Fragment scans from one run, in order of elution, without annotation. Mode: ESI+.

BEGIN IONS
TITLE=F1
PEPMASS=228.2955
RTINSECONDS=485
58.080 54
105.938 87
114.127 47
126.945 48
128.952 51
135.951 46
140.107 55
145.929 100
147.938 47
147.955 51
156.077 70
158.959 47
163.939 47
175.114 55
186.956 67
186.981 87
187.964 62
193.116 47
194.127 49
203.142 49
212.115 58
221.151 60
END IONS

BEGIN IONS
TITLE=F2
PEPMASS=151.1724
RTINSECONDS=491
54.988 20
66.025 14
107.074 14
120.078 17
120.102 18
121.081 51
131.097 18
134.097 32
135.104 100
136.106 12
END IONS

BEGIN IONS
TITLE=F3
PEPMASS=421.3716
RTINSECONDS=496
153.052 37
203.871 39
216.929 58
229.081 39
232.090 32
313.221 57
336.127 43
339.143 41
343.138 43
350.899 33
352.974 32
354.018 39
369.836 45
418.203 32
419.259 100
END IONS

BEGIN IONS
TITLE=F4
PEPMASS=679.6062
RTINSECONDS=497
95.088 46
158.964 100
219.097 39
226.948 50
241.999 42
254.936 46
264.122 40
265.158 43
279.206 41
332.151 43
336.930 46
350.906 41
395.917 46
437.853 40
472.884 41
530.855 58
542.999 42
557.927 41
604.769 52
618.369 45
674.081 42
677.471 82
END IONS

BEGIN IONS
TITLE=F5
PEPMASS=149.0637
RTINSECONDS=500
105.955 11
106.063 22
112.959 12
120.083 25
123.963 10
128.953 13
132.008 11
133.958 19
134.096 43
135.104 100
136.108 12
136.941 11
END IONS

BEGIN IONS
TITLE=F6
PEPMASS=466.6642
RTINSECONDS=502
128.060 84
136.076 56
149.131 52
173.082 51
203.176 61
226.954 52
229.265 62
230.064 52
236.962 81
240.260 51
242.280 55
335.861 59
344.909 88
359.833 77
384.835 56
387.929 71
407.096 90
417.930 62
429.253 64
433.211 59
463.782 62
464.301 100
END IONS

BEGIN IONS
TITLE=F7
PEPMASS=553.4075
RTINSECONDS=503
128.951 31
158.971 25
216.927 23
226.952 36
277.209 25
315.129 23
332.946 27
353.857 28
362.920 32
365.251 23
389.169 22
391.905 27
408.684 24
421.269 25
445.330 30
488.369 23
499.219 23
507.128 27
507.289 24
525.948 24
550.826 27
551.352 100
END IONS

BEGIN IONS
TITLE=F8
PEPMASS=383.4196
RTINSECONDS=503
253.097 63
287.881 72
307.860 81
328.355 84
335.872 72
339.198 65
344.219 100
345.782 72
355.356 100
363.295 77
365.335 93
381.276 75
END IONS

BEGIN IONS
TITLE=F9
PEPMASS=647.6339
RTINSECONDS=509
135.003 7
158.974 9
288.931 10
308.974 8
309.860 8
332.949 8
335.221 100
336.221 34
337.221 11
339.297 8
347.293 8
376.964 7
424.890 9
478.939 11
545.315 9
553.551 8
604.079 8
617.375 8
624.828 8
630.471 8
645.391 8
645.532 8
END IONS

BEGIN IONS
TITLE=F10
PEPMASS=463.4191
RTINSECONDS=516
214.251 88
215.090 63
226.954 67
227.866 62
270.318 60
326.900 65
327.929 65
357.151 68
359.075 70
374.931 60
377.211 65
407.216 68
449.314 100
452.296 78
461.254 72
END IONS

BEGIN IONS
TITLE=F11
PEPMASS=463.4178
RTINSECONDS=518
157.155 84
209.123 90
289.208 100
323.837 96
328.920 69
365.245 80
378.172 90
397.318 82
447.429 80
461.282 96
461.371 82
461.818 82
END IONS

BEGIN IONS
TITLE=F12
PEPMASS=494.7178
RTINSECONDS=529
148.083 49
157.103 34
225.117 32
226.949 35
270.987 35
272.289 32
288.919 100
340.122 43
352.242 33
357.072 48
362.912 35
382.835 43
393.138 35
407.127 33
413.208 39
416.259 34
439.169 32
469.811 32
485.346 41
490.303 43
492.344 42
492.539 57
END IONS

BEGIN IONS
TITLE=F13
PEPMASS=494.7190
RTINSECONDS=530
137.064 54
144.084 38
164.112 53
203.099 38
226.950 75
238.142 35
266.139 35
270.310 54
271.318 43
277.031 46
288.920 33
317.972 53
323.207 42
368.292 36
415.209 42
417.226 39
473.978 47
474.749 45
485.338 42
491.348 36
492.266 66
492.539 100
END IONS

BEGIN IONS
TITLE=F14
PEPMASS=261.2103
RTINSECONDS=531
132.984 50
134.099 71
186.108 58
191.984 56
219.104 37
222.999 55
237.111 53
258.889 59
259.085 47
259.111 100
259.142 50
259.286 54
END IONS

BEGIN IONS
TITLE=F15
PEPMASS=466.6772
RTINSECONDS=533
190.122 64
200.961 57
223.135 54
225.065 54
227.196 51
242.280 76
349.860 47
367.189 68
381.187 49
389.416 61
425.259 49
428.358 61
463.297 54
463.777 100
464.272 74
464.311 51
END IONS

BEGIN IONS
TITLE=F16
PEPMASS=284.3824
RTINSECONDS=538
100.071 75
120.092 70
139.982 65
146.974 82
151.126 58
158.112 60
158.964 63
170.152 62
174.953 58
177.172 78
214.970 60
216.920 58
220.070 65
244.270 63
247.258 100
248.247 100
266.285 63
282.125 78
END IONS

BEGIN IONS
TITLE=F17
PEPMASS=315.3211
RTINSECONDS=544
105.028 62
163.156 50
189.019 48
243.938 60
251.166 65
313.174 67
313.210 100
313.245 48
END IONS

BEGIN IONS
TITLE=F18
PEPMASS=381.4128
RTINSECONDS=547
109.101 100
111.117 27
145.102 27
158.973 35
166.082 33
169.062 29
171.117 28
227.179 25
231.194 27
232.079 29
237.165 25
239.234 43
279.217 27
338.308 26
362.336 30
364.330 30
365.345 49
379.205 23
END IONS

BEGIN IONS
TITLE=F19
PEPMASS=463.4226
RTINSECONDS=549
123.939 74
173.094 42
177.090 49
184.985 44
214.257 47
224.042 40
242.282 100
254.086 40
268.112 43
287.146 50
303.141 43
326.961 40
378.410 40
407.220 36
429.017 47
443.307 41
461.239 36
END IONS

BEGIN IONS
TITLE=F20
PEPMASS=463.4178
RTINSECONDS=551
107.973 98
127.033 68
242.283 72
247.924 66
270.313 66
287.132 77
306.884 91
393.205 68
411.358 74
427.264 81
433.314 81
445.379 100
447.330 87
460.159 83
461.239 74
END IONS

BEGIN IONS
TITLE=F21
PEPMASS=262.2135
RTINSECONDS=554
92.066 63
137.136 56
205.002 52
217.142 100
219.131 61
241.964 69
260.084 54
END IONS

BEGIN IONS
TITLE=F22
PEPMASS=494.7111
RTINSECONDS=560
142.115 43
144.074 68
172.111 91
211.761 59
213.115 49
226.949 85
242.284 92
256.879 54
270.317 48
288.920 100
288.960 45
316.201 45
343.124 46
378.818 48
423.354 53
455.142 46
457.130 61
460.343 51
463.272 52
471.254 53
477.316 45
492.140 53
END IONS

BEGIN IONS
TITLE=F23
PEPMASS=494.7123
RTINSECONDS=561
107.047 42
129.983 36
226.951 100
239.171 37
242.288 37
265.137 36
279.238 38
288.932 35
322.874 40
356.916 36
362.921 50
373.381 47
385.691 36
437.263 36
455.143 45
463.284 40
491.301 45
491.824 36
492.206 45
492.401 79
492.550 50
492.678 37
END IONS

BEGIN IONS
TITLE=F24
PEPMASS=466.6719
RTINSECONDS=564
129.990 61
183.026 64
212.233 46
214.249 47
225.072 47
226.949 44
242.289 100
243.281 44
265.953 69
266.961 49
294.946 52
316.796 54
329.883 44
332.962 57
366.112 52
372.854 49
399.214 54
400.277 44
463.311 49
463.776 65
464.291 65
464.746 53
END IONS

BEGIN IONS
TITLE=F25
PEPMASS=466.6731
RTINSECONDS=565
90.982 48
98.039 48
158.968 57
173.005 57
193.088 60
242.282 100
243.937 50
252.880 47
265.969 55
266.961 90
284.190 50
329.179 56
333.954 49
343.143 51
349.913 47
375.845 48
422.797 45
427.343 47
451.379 56
463.780 69
464.302 88
464.807 66
END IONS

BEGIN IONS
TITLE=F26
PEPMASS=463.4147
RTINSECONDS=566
129.981 41
148.001 42
158.968 51
219.055 42
226.948 48
227.957 36
242.280 100
243.111 41
309.189 55
310.696 49
329.168 45
385.293 60
432.288 66
463.415 35
END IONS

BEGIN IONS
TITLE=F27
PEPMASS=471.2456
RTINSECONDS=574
116.052 28
128.147 31
172.114 100
173.020 26
173.112 31
183.092 37
226.955 30
245.071 33
265.970 34
268.963 30
269.031 29
286.036 63
305.112 30
401.147 28
406.381 29
467.541 31
468.307 31
468.537 50
468.845 31
469.295 43
469.390 35
469.565 36
END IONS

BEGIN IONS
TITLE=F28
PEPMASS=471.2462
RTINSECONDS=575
116.052 20
128.147 19
129.985 13
172.118 100
173.122 23
196.129 11
220.075 11
226.955 11
227.162 13
234.048 12
265.959 17
286.035 15
298.951 14
321.862 15
334.190 15
336.924 23
344.237 12
406.225 12
441.240 15
449.255 15
468.545 44
469.292 46
END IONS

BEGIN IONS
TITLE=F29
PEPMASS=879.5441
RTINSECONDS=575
116.052 9
172.115 29
173.116 4
226.952 5
270.026 5
286.033 4
471.106 100
472.110 32
473.101 66
474.108 25
474.163 5
475.098 7
END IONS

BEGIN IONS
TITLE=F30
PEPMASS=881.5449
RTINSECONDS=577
135.017 5
158.961 5
172.116 15
173.116 8
226.954 15
270.977 5
286.040 6
297.195 5
319.002 6
329.247 5
397.153 5
442.437 5
471.106 100
471.673 5
472.108 30
473.104 59
474.106 21
475.104 7
525.395 5
658.129 5
815.540 6
816.489 5
END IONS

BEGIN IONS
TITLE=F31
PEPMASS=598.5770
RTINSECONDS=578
163.154 21
207.127 22
226.952 34
232.124 21
233.116 18
276.150 19
346.776 18
368.318 21
422.824 17
526.237 24
531.315 16
562.157 17
563.356 31
581.478 19
587.400 17
590.340 16
595.276 17
595.377 100
595.474 23
595.920 37
596.377 58
596.409 53
END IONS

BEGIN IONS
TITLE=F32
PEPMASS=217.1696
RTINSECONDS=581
69.922 43
175.149 43
215.122 100
215.146 60
END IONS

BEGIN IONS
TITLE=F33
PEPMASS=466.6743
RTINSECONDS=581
128.955 35
158.963 37
225.082 35
227.954 33
242.284 34
260.954 36
264.928 39
265.961 66
276.702 31
281.242 34
307.863 35
329.188 49
399.237 31
403.878 32
430.914 31
447.459 40
463.064 37
463.296 73
463.801 47
464.311 100
END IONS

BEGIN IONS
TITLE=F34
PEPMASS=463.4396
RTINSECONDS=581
121.060 72
133.086 70
150.055 81
163.833 67
188.104 79
210.124 93
221.035 72
235.117 67
239.050 68
243.138 86
270.309 84
283.263 54
287.162 100
329.177 91
337.152 77
346.896 72
393.204 82
394.196 75
441.996 68
460.277 77
END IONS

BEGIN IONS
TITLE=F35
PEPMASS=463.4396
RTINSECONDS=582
144.088 62
197.011 51
199.097 58
225.886 69
226.949 63
279.989 68
307.062 54
326.882 58
345.719 59
389.223 70
393.214 100
397.228 62
403.327 63
END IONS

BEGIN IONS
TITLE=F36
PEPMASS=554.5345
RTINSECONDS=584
197.976 29
221.935 27
225.967 27
226.947 27
232.122 32
237.022 28
271.007 32
287.885 28
308.259 29
341.048 26
373.168 30
417.739 32
424.275 26
441.298 26
489.322 26
534.495 29
543.374 33
543.877 45
551.357 100
551.835 33
552.358 95
552.632 26
END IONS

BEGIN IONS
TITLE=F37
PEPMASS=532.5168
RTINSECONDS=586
144.071 55
155.173 58
175.147 57
211.115 53
219.078 51
226.950 99
247.213 51
359.215 63
362.937 75
395.731 57
395.798 53
404.979 52
417.889 53
419.876 51
433.989 53
487.176 55
515.684 54
516.479 88
521.070 58
529.875 52
530.381 100
530.888 69
END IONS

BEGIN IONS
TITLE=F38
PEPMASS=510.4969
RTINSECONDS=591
133.085 20
227.233 11
283.180 16
314.246 11
342.695 12
373.229 12
373.715 14
379.788 11
442.761 12
453.781 19
469.108 11
471.122 25
473.100 11
491.573 11
499.361 21
499.860 12
507.860 19
508.329 17
508.537 21
508.580 100
508.829 13
508.878 14
END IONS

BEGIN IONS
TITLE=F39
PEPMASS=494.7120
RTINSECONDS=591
129.982 46
143.087 42
201.075 42
226.947 100
239.081 42
242.298 43
270.319 57
271.330 48
282.939 41
285.858 49
293.167 40
358.155 59
362.922 54
427.308 41
450.984 54
455.315 48
490.805 62
492.243 42
492.301 39
492.451 40
492.545 76
493.202 56
END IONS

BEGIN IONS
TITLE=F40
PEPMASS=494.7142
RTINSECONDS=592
139.039 40
158.968 81
226.951 100
270.317 42
288.922 41
329.246 39
356.919 35
357.172 35
359.143 39
362.929 42
377.984 49
380.813 36
395.216 36
427.880 33
427.946 42
430.737 34
463.275 38
468.286 40
490.462 34
492.240 35
492.296 39
492.557 37
END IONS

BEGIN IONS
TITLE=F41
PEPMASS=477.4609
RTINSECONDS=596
135.007 63
153.055 100
173.133 42
177.109 51
188.096 50
242.279 89
261.198 44
270.983 41
273.966 43
333.081 48
339.249 63
343.215 46
344.366 53
365.197 49
423.209 60
441.243 57
441.274 66
441.758 51
443.734 50
474.308 46
474.827 38
475.304 61
END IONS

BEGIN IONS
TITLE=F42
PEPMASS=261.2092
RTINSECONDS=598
123.112 55
141.989 62
150.968 53
161.964 65
195.052 47
226.140 65
259.107 100
259.296 62
END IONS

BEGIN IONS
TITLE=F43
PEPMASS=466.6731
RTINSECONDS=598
155.064 83
177.103 67
185.079 75
187.052 67
286.801 83
315.143 69
354.819 85
355.922 73
357.023 69
375.200 79
404.186 100
423.213 71
463.274 100
END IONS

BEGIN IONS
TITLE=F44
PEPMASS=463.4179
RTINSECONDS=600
188.052 85
188.099 97
199.097 73
246.091 62
294.174 60
305.161 65
314.914 68
321.209 82
347.267 85
373.210 67
393.216 63
400.331 82
426.757 80
439.219 90
454.355 88
456.295 75
457.235 65
461.307 63
461.355 100
461.397 67
END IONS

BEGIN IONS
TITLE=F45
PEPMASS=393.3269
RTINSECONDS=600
167.034 100
171.060 43
195.119 66
211.132 55
226.952 46
257.932 42
262.889 42
267.129 69
296.064 48
303.166 45
363.750 43
391.188 49
391.257 36
END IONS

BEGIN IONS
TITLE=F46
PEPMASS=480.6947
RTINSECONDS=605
106.049 39
158.960 35
216.927 46
235.160 53
242.291 28
247.053 39
256.298 28
309.181 35
329.232 30
341.202 32
367.940 32
386.190 39
397.137 32
414.175 35
425.730 43
445.319 39
447.426 32
450.254 48
477.315 43
477.415 29
478.322 100
479.146 37
END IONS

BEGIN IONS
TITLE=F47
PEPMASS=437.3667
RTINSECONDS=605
159.088 92
161.132 100
185.047 75
217.194 66
264.275 87
299.218 71
301.104 61
371.166 51
396.261 77
434.288 39
434.470 61
435.270 56
END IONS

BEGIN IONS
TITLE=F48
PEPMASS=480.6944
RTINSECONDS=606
155.074 41
209.042 41
210.119 42
227.123 39
236.136 48
242.215 41
243.148 50
243.952 42
256.307 57
264.027 39
265.967 41
330.932 48
355.800 37
382.167 41
400.934 40
411.739 51
441.311 40
445.783 41
477.325 94
477.375 41
478.323 100
478.539 47
END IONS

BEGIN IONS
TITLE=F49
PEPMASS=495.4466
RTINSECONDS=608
158.961 79
180.037 32
184.885 35
226.951 100
288.923 37
294.935 30
313.198 44
336.796 31
362.929 60
409.167 43
415.344 31
430.916 32
443.656 44
448.130 50
456.328 34
463.268 40
464.283 31
492.277 37
492.544 34
493.323 37
493.381 39
493.778 46
END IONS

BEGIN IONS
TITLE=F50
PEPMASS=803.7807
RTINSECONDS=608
301.141 11
413.267 100
414.272 24
415.276 5
END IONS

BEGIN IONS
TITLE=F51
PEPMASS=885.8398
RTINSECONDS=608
132.985 5
135.005 4
226.946 12
264.312 5
330.255 5
366.942 5
391.138 5
413.267 37
414.209 6
414.268 17
494.568 24
494.898 5
495.300 100
495.572 12
496.305 37
496.584 5
497.309 8
498.906 7
601.993 5
763.538 5
821.591 6
822.607 7
END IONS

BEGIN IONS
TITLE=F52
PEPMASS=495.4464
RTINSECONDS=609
109.076 21
158.966 21
202.107 21
211.098 19
220.944 22
226.954 100
242.258 18
244.133 19
292.896 18
356.880 16
362.922 35
382.202 17
413.268 15
414.279 19
425.063 18
455.130 35
455.315 18
491.844 24
492.290 19
492.551 25
493.238 36
493.554 26
END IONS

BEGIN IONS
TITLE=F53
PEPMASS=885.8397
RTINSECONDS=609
135.003 8
178.994 8
226.956 12
270.976 10
301.134 9
313.275 9
321.046 10
362.928 20
371.166 10
413.265 45
414.267 12
427.289 9
430.920 12
447.924 9
494.575 45
495.300 100
495.569 16
496.308 45
497.306 13
498.332 9
574.173 9
881.556 10
END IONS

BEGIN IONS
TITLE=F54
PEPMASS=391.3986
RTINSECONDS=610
109.101 11
113.130 13
121.030 12
149.025 100
150.026 16
167.037 25
168.043 15
169.048 14
173.191 12
237.050 15
238.919 13
279.159 16
325.062 12
371.231 15
389.130 11
389.183 13
389.262 17
389.754 12
END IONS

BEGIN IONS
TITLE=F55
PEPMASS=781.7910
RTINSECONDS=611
158.959 11
158.993 11
200.039 10
218.914 9
226.954 38
279.166 10
280.050 12
286.880 11
301.144 26
301.195 9
373.150 10
391.280 99
392.284 16
393.295 16
413.266 100
413.838 10
414.268 30
528.899 11
582.849 10
649.242 9
749.446 10
777.585 10
END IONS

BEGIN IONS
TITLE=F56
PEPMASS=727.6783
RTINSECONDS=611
279.160 7
320.867 4
391.283 100
392.283 30
393.288 4
409.292 4
END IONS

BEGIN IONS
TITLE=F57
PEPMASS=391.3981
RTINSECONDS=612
109.100 36
148.844 34
149.024 87
150.041 48
167.036 43
186.936 39
218.914 51
239.895 34
250.188 57
269.741 50
273.140 41
279.075 40
279.160 75
280.159 40
281.156 34
314.036 36
372.681 54
389.137 36
389.180 100
389.206 78
389.251 93
389.338 34
END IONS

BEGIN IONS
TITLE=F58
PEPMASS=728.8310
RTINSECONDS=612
95.086 4
152.147 5
226.951 5
243.902 5
294.943 6
320.869 5
329.258 5
359.230 5
365.132 5
388.247 5
391.281 100
392.284 36
393.287 14
394.297 4
430.908 6
434.309 5
477.325 6
685.436 7
725.442 4
725.681 5
726.458 5
726.512 4
END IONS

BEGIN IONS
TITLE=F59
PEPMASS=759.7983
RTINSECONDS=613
120.989 4
226.947 12
245.908 4
265.961 4
279.157 4
306.251 5
323.750 4
362.925 5
391.283 100
392.287 26
393.293 7
394.307 4
425.384 4
432.322 4
445.342 4
556.854 5
756.461 5
END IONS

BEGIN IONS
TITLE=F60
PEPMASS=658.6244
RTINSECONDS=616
108.079 34
135.086 32
158.058 32
211.132 36
228.135 100
246.146 34
255.907 33
256.126 45
265.960 36
266.190 33
274.140 38
292.154 74
352.900 33
381.299 32
426.265 37
486.279 58
488.272 45
547.327 36
598.413 84
599.416 49
655.390 53
655.888 32
END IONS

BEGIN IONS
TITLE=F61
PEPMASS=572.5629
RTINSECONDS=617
121.065 22
158.960 25
175.113 35
202.081 22
202.126 25
203.123 36
226.950 57
230.107 22
231.116 24
243.054 22
248.134 71
288.120 30
348.138 22
400.255 43
402.274 24
460.272 100
465.226 24
512.373 72
513.374 51
569.318 57
570.051 25
570.317 56
END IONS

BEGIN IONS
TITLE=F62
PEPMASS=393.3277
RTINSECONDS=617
120.982 51
167.039 67
184.887 63
226.962 59
275.156 50
352.934 59
391.189 43
391.288 100
END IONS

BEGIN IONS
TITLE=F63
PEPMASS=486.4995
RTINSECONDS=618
107.006 48
203.123 41
223.117 44
232.043 42
248.124 45
262.111 100
265.965 41
283.141 38
285.076 46
287.156 38
323.038 43
374.261 43
391.212 37
395.854 68
441.207 40
473.264 43
482.550 37
483.390 37
483.473 44
484.261 38
484.405 42
484.440 55
END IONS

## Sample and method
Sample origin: Cyanobacteria
Mass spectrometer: maXis
Preparation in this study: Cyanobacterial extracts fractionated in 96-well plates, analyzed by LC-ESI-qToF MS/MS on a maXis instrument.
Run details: method: LC-ESI-qToF MS/MS, maXis
Dataset: Cyanobacteria
